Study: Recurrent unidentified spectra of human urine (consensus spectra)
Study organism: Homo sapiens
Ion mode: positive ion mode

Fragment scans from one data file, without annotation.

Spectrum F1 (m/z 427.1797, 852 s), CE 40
205.0537 ... 54
267.0945 ... 86
268.1025 ... 40
295.0903 ... 68
340.1479 ... 999

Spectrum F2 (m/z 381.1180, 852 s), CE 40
138.0912 ... 47
184.0968 ... 67
205.0546 ... 95
205.0860 ... 999

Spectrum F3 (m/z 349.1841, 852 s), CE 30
331.1532 ... 11
349.1841 ... 999

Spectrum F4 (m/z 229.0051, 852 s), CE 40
91.0543 ... 44
115.9823 ... 125
116.9664 ... 52
140.9775 ... 70
158.9881 ... 999
168.9722 ... 57

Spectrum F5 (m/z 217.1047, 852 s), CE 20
217.1049 ... 999

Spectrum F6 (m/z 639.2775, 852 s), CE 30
144.1020 ... 51
203.0703 ... 879
305.1019 ... 75
320.1496 ... 51
404.1693 ... 81
463.1837 ... 73
463.2437 ... 999

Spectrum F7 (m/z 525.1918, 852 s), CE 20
525.1915 ... 999
525.2862 ... 11

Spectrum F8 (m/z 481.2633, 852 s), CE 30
59.8894 ... 25
92.1034 ... 23
95.0396 ... 21
121.1106 ... 21
152.8971 ... 20
163.2060 ... 26
178.2273 ... 51
251.1409 ... 17
316.8272 ... 13
321.8502 ... 22
333.3560 ... 25
481.2627 ... 999

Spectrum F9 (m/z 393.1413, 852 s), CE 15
259.0828 ... 18
393.1412 ... 999

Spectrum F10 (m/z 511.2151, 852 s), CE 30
233.0689 ... 5
409.1745 ... 7
453.2088 ... 21
511.2140 ... 999

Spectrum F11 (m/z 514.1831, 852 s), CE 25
338.1504 ... 999
514.1827 ... 139

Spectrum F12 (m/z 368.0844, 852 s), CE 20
192.1016 ... 12
322.1256 ... 7
368.0843 ... 999
